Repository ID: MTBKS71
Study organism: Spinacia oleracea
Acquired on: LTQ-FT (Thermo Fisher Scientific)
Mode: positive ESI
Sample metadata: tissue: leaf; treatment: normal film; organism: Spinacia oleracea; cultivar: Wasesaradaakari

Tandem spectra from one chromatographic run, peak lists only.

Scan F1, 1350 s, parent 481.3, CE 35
463.1|0.30;445.1|1.00;427.3|0.12;371.2|0.81;303.3|0.10

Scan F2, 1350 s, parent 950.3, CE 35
933.9|0.11;932.8|0.08;924.2|0.13;923.2|0.29;922.2|0.38;896.2|0.16;842.4|0.11;839.6|0.34;821.7|0.14;806.5|0.10;
783.9|0.11;779.1|0.18;733.2|0.14;660.6|0.17;641.2|0.15;639.4|0.13;626.1|0.10;623.5|0.08;607.4|0.08;480.2|0.19;
479.1|1.00;390.1|0.10;389.1|0.84;359.0|0.14;347.2|0.97;332.1|0.16;331.1|0.09;309.0|0.63

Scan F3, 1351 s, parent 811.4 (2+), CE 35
1222.4|0.09;1221.5|0.06;1166.5|0.05;1165.5|0.19;1164.5|0.14;1066.4|0.05;1065.4|0.08;793.1|0.07;788.2|0.15;737.5|0.22;
736.7|1.00;727.7|0.04;722.6|0.16;680.9|0.16;680.1|0.62;666.9|0.06;666.1|0.18

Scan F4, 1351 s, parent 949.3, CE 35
935.0|0.09;921.3|0.15;919.5|0.08;913.2|0.21;906.0|0.20;900.3|0.18;897.1|0.07;895.7|0.15;880.9|0.09;870.7|0.08;
862.9|0.31;850.2|0.15;767.4|0.12;735.4|0.10;733.7|0.09;733.1|0.28;641.0|0.28;540.2|0.08;479.2|1.00;450.7|0.10;
442.9|0.15;389.2|0.85;378.3|0.15;359.2|0.06;347.1|0.13;346.2|0.21;341.2|0.14;308.9|0.20

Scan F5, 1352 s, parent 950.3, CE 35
926.5|0.05;915.1|0.04;879.6|0.05;870.2|0.04;862.3|0.05;857.5|0.05;838.1|0.05;836.3|0.05;640.8|0.13;509.1|0.05;
491.1|0.05;479.1|0.55;441.1|0.09;389.1|0.31;359.1|0.08;347.2|1.00;346.2|0.05;332.2|0.27;331.3|0.07;309.0|0.39

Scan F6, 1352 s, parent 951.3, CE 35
933.2|0.89;930.2|0.46;922.8|0.56;905.3|0.52;903.6|0.24;894.5|0.54;891.7|0.26;890.1|0.85;878.3|1.00;877.0|0.98;
859.1|0.54;854.3|0.30;847.2|0.39;845.1|0.88;839.6|0.25;825.9|0.42;811.4|0.41;795.3|0.25;774.3|0.33;769.5|0.42;
761.8|0.33;761.0|0.75;716.4|0.34;684.3|0.24;585.9|0.24;479.2|0.33;335.7|0.50;308.9|0.27

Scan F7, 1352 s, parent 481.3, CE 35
463.3|0.27;462.0|0.04;445.2|1.00;444.3|0.14;427.3|0.18;426.3|0.05;371.2|0.74;303.3|0.09

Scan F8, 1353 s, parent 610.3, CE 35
592.3|0.04;578.3|0.09;577.2|0.22;449.3|0.27;448.2|1.00;436.2|0.13;398.2|0.27;397.2|0.97;368.2|0.10;366.2|0.04;
365.2|0.13;236.2|0.09;195.1|0.19

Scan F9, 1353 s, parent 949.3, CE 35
932.4|0.32;910.5|0.18;909.1|0.16;889.0|0.16;869.6|0.20;851.7|0.22;829.2|0.30;775.0|0.38;773.1|0.10;756.1|0.30;
755.5|0.13;747.5|0.15;733.2|0.09;715.2|0.20;711.1|0.10;705.0|0.08;640.9|0.24;624.8|0.22;540.0|0.11;496.7|0.21;
479.2|1.00;475.1|0.09;468.0|0.12;389.2|0.91;359.1|0.24;347.2|0.52;330.0|0.21;309.1|0.19

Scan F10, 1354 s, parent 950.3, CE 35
920.8|0.09;920.1|0.12;910.1|0.08;869.2|0.06;838.8|0.05;816.5|0.06;815.2|0.06;801.7|0.09;775.6|0.07;766.2|0.08;
734.1|0.05;733.2|0.11;640.9|0.12;615.4|0.04;567.9|0.05;479.2|0.42;440.9|0.04;431.1|0.10;390.3|0.04;389.2|0.60;
370.3|0.04;359.1|0.07;347.1|1.00;332.2|0.25;317.1|0.13;309.1|0.46;303.1|0.05

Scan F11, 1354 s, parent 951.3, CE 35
933.4|0.17;932.7|0.18;920.9|0.63;910.4|0.23;907.5|0.15;906.6|0.19;896.0|0.47;888.8|0.28;855.6|0.33;851.6|0.28;
850.8|1.00;838.9|0.34;821.7|0.28;796.2|0.13;795.2|0.14;781.5|0.42;771.4|0.16;767.3|0.53;737.0|0.12;675.3|0.12;
671.1|0.12;648.4|0.13;610.9|0.14;607.2|0.25;594.5|0.18;585.4|0.15;567.8|0.15;496.2|0.13

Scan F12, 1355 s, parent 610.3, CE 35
578.3|0.09;577.2|0.23;449.2|0.23;448.2|1.00;436.1|0.13;398.3|0.23;397.2|0.89;368.2|0.10;366.2|0.05;365.2|0.13;
236.2|0.08;195.2|0.17
